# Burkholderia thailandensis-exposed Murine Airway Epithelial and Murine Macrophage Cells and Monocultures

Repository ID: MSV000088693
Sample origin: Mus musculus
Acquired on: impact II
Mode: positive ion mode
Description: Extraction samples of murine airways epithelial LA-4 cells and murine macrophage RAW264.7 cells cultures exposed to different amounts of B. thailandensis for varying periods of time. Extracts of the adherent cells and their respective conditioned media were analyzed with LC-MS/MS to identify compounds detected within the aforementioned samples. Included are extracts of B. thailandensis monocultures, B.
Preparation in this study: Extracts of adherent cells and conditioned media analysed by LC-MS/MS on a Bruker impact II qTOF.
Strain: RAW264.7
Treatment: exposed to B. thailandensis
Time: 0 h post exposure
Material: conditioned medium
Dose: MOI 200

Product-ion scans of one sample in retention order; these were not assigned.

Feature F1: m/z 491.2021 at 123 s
491.2011 27
482.1960 5
411.6840 5
349.1618 3
335.1063 7
325.1609 3
307.1506 14
289.1405 16
271.1289 9
220.0435 6
217.0643 11
193.0969 5
176.0704 16
162.0759 15
160.0427 100
144.0652 7
120.0808 2
114.0369 14

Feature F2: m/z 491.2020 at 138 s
491.2014 27
482.1963 5
411.6843 5
349.1613 3
335.1064 5
325.1624 3
307.1506 13
289.1399 16
217.0640 13
193.0973 5
176.0708 19
162.0759 19
160.0426 100
144.0656 9
114.0368 15
97.0277 2

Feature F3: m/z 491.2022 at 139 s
491.2023 30
482.1968 6
411.6835 6
335.1065 7
325.1624 3
307.1511 14
289.1402 15
220.0422 7
217.0640 13
187.1085 4
176.0705 19
162.0765 18
160.0427 100
144.0651 7
114.0369 15
97.0277 2

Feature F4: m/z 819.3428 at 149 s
819.3423 100
335.1062 18
307.1506 7
289.1400 23
271.1300 8
217.0642 8
193.0973 17
176.0705 50
163.1079 78
162.0761 41
160.0425 41
144.0658 8
120.0650 2
114.0375 2
97.0276 3

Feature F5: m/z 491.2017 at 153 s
491.2014 30
482.1958 7
411.6828 6
335.1070 6
307.1504 13
289.1398 14
217.0640 12
193.0968 5
176.0703 19
162.0762 18
160.0426 100
144.0650 8
114.0370 14
91.0542 4

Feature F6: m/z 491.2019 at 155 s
491.2012 32
482.1961 8
411.6844 7
335.1061 7
289.1393 16
241.1184 2
220.0432 7
217.0644 13
193.0980 3
176.0706 21
162.0757 18
160.0426 100
144.0655 8
114.0370 15
91.0533 4
70.0637 2

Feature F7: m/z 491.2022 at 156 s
491.2022 25
482.1969 5
411.6835 6
335.1073 6
307.1496 11
289.1401 15
217.0649 14
193.0972 4
176.0707 20
162.0760 16
160.0428 100
144.0663 7
114.0370 13
98.0601 2
91.0545 3

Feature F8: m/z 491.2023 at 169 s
491.2018 26
482.1965 5
411.6851 5
335.1068 5
325.1612 3
289.1397 17
220.0437 6
217.0644 13
193.0977 4
176.0705 16
162.0765 16
160.0425 100
144.0651 8
114.0368 18

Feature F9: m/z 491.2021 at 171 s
491.2018 27
482.1981 6
411.6830 5
335.1062 6
289.1396 13
217.0642 14
187.1073 4
176.0708 16
162.0762 16
160.0427 100
144.0660 9
126.0554 2
114.0366 14

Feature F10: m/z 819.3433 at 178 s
819.3425 100
337.1400 10
335.1064 19
307.1509 7
289.1398 23
217.0643 10
193.0976 19
176.0709 47
163.1080 79
162.0758 43
160.0427 42
144.0652 9
114.0365 3

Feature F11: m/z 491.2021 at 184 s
491.2010 27
482.1970 6
411.6846 6
335.1081 6
325.1608 3
307.1506 13
289.1394 16
217.0647 13
187.1072 3
176.0704 18
162.0758 17
160.0426 100
144.0651 7
114.0366 16
91.0531 2

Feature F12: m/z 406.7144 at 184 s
337.1404 12
324.1772 7
217.0641 18
162.0757 70
160.0427 100
144.0654 37
126.0537 7
114.0369 24
111.0437 5
97.0276 7

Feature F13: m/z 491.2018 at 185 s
491.2019 31
482.1959 7
411.6841 7
335.1065 8
307.1508 12
289.1400 14
271.1293 12
217.0648 14
193.0976 4
176.0707 20
162.0762 19
160.0428 100
144.0658 9
114.0369 16
91.0540 4

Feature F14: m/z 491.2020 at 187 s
491.2017 27
482.1957 5
411.6834 5
335.1069 6
307.1515 12
289.1397 17
271.1287 9
217.0644 14
187.1082 5
176.0707 19
162.0764 15
160.0427 100
144.0651 6
126.0554 2
114.0368 15

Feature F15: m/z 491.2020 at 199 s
491.2017 30
482.1949 7
411.6859 5
335.1081 5
307.1505 11
289.1410 15
217.0645 12
176.0712 19
162.0768 17
160.0426 100
144.0653 8
114.0371 15
91.0544 3

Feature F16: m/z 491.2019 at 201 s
491.2015 27
482.1981 6
411.6834 5
307.1511 12
289.1404 16
217.0651 14
176.0709 18
162.0767 16
160.0430 100
144.0656 7
114.0372 15

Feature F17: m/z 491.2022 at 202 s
491.2017 25
482.1953 7
335.1064 6
325.1599 3
289.1408 16
217.0648 18
187.1078 5
176.0703 17
162.0762 15
160.0426 100
144.0659 6
114.0365 15
91.0540 3

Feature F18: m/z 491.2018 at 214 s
491.2014 32
482.1947 5
335.1045 4
289.1393 19
217.0644 17
187.1086 4
176.0712 20
162.0760 17
160.0428 100
144.0663 8
114.0364 14

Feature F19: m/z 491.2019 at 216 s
491.2019 25
482.1951 7
307.1501 11
289.1403 15
217.0643 13
193.0981 4
176.0706 20
162.0762 16
160.0425 100
144.0650 7
114.0366 15

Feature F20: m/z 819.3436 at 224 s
819.3432 100
335.1060 23
289.1394 21
271.1303 6
217.0641 9
193.0972 18
176.0708 51
163.1075 75
160.0423 39
102.0540 3

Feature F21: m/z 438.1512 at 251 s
438.1513 16
257.1284 4
213.1389 6
160.0948 10
159.0916 100
106.9978 22
73.0096 3

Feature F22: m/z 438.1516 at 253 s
438.1504 15
257.1289 3
213.1387 6
160.0951 11
159.0917 100
106.9980 22
73.0100 3

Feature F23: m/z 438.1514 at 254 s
438.1518 15
160.0950 11
159.0916 100
106.9979 19
73.0103 2

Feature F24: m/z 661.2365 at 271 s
353.1164 38
309.1266 100
177.1024 10
174.0581 43
160.0420 20
128.0521 12

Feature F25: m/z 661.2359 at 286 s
353.1164 35
309.1269 100
263.1217 8
177.1025 7
174.0583 43
160.0428 18
128.0526 12

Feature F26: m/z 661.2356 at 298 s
353.1168 21
309.1271 100
263.1220 7
177.1022 7
174.0584 38
160.0426 11
136.0757 4
128.0526 10

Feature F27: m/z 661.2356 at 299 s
353.1172 21
309.1274 100
263.1215 8
177.1026 8
174.0585 47
160.0427 11
136.0761 4
128.0528 12
100.0392 2

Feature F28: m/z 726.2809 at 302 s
377.0464 4
374.1703 20
355.0639 48
353.1169 100
331.1092 7
309.1280 47
261.0223 11
217.0649 10
174.0583 52
160.0427 49
116.0703 35

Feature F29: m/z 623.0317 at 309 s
623.0306 100
540.0066 68
415.9727 25
393.9692 35
355.0641 13
351.9605 16
331.9548 24
291.9392 10
289.9439 16
274.9327 8
269.9368 14
125.9910 12

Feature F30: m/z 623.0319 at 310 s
623.0312 100
540.0053 68
455.9867 29
413.9764 23
393.9709 41
351.9596 19
331.9540 24
289.9432 16
273.1815 14
245.9372 7
125.9913 10

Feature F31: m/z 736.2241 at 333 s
736.2244 100
428.1064 21
402.1275 27
315.0948 26
261.0229 5
243.0920 8
217.0639 8
160.0433 9
154.0436 5
139.0954 7
122.0713 44

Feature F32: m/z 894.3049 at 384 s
367.1320 100
353.1168 10
335.1064 22
309.1275 7
220.0426 4
217.0647 13
176.0701 4
160.0425 68
90.0545 5

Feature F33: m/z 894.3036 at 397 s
367.1324 100
353.1165 12
335.1066 22
309.1274 9
217.0647 13
208.0974 10
176.0707 4
160.0428 73
114.0370 2
90.0545 6

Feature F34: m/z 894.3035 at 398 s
367.1321 100
353.1167 12
335.1061 21
309.1279 8
220.0434 5
217.0647 13
208.0968 11
176.0704 3
160.0427 73
90.0545 6

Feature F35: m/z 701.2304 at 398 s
369.1324 6
367.1326 100
335.1058 27
234.0590 5
220.0428 9
217.0644 28
208.0978 10
176.0711 6
160.0427 85
90.0547 10

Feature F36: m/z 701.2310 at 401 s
369.1318 5
367.1320 100
335.1064 22
234.0587 4
220.0428 9
217.0642 22
208.0965 9
200.0382 3
176.0706 4
160.0422 70
116.0703 4
90.0543 9

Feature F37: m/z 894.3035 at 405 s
528.1800 14
367.1321 100
353.1164 36
335.1058 25
309.1274 26
217.0641 15
200.0375 3
174.0584 10
160.0427 89
90.0543 6

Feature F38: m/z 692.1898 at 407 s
357.0880 100
337.1045 4
313.0993 4
239.0798 3
198.0525 50
182.0244 26
176.0705 8
162.0394 7
160.0423 8

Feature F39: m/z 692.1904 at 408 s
357.0876 100
337.1066 3
313.0984 5
239.0791 3
198.0526 55
182.0246 29
176.0711 9
162.0390 7
160.0426 8

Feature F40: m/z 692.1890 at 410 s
357.0883 100
355.0634 3
313.0981 6
198.0527 53
182.0247 29
176.0713 8
160.0432 12

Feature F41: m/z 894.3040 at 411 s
528.1790 7
367.1323 100
353.1171 20
335.1060 24
309.1273 15
220.0425 5
217.0642 15
208.0970 11
174.0588 8
160.0424 88
90.0546 8

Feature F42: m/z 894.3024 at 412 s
528.1793 7
367.1322 100
353.1171 20
335.1064 22
309.1276 14
234.0591 3
220.0429 5
217.0643 14
208.0972 9
200.0380 3
174.0584 6
160.0426 75
116.0707 3
90.0544 7

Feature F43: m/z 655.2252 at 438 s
655.2257 38
257.1303 4
159.0917 100
127.0500 10

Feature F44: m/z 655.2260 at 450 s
655.2246 40
160.0948 10
159.0914 100
127.0503 8
89.0590 5

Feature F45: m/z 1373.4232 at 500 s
1373.4265 8
687.2141 54
528.1815 8
353.1167 100
335.1073 11
309.1264 18
263.1214 4
174.0588 3
160.0424 24

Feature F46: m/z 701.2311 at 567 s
701.2286 100
494.1412 13
367.1319 37
335.1056 13
321.1267 40
309.1270 16
289.1006 14
220.0427 14
217.0642 25
203.0842 41
187.0869 22
186.0586 40
176.0708 9
174.0584 19
171.0584 11
160.0423 65
128.0530 10
114.0368 29

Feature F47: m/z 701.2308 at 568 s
701.2299 100
494.1408 13
367.1320 28
353.1164 13
335.1056 10
321.1265 37
309.1269 18
289.1008 12
220.0434 12
217.0642 18
203.0847 39
187.0868 20
186.0584 40
174.0583 20
171.0590 11
160.0426 58
128.0529 11
114.0370 28

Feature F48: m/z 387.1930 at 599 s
387.1929 36
331.1302 49
227.0477 5
175.0154 100
147.1170 4
101.0594 4
83.0484 11

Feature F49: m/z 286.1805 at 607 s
286.1802 100
184.0756 12
175.0629 8
159.0676 15
144.0446 3

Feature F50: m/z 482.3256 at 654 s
482.3253 21
463.1669 4
184.0735 100
86.0965 12

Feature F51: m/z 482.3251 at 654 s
482.3243 18
463.1655 3
184.0738 100
86.0960 10

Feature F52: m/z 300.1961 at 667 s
300.1959 100
212.1059 6
198.0917 10
184.0766 5
173.0835 14
144.0801 8

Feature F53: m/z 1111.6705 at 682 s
1111.6715 98
568.3397 88
550.3286 6
544.3396 96
526.3306 6
258.1106 4
185.0765 6
184.0733 100
105.1100 5
104.1067 83

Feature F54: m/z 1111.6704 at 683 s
1111.6699 84
568.3401 69
550.3298 5
544.3398 77
526.3292 6
258.1107 3
184.0733 100
104.1067 76

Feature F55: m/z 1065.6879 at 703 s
1065.6837 91
1063.6699 7
570.3542 42
568.3383 4
496.3392 67
478.3283 5
258.1097 3
184.0732 100
104.1067 73

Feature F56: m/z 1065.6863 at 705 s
1065.6848 81
1063.6688 9
570.3543 35
568.3397 4
496.3394 62
184.0731 100
104.1066 70

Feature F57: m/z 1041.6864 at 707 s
1041.6855 85
1039.6678 6
546.3558 45
528.3441 3
496.3405 62
478.3300 5
184.0735 100
104.1069 70

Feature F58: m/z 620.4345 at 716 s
620.4360 100
540.0039 81
455.9833 28
393.9701 31
277.2179 18
233.1900 23
89.0592 38

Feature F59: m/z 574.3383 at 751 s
572.3699 4
279.1595 41
205.0862 36
184.0738 7
150.0268 8
149.0234 100
104.1070 3

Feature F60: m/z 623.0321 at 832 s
623.0307 100
540.0057 56
455.9875 24
393.9691 30
331.9543 19
289.9441 13
184.0735 61
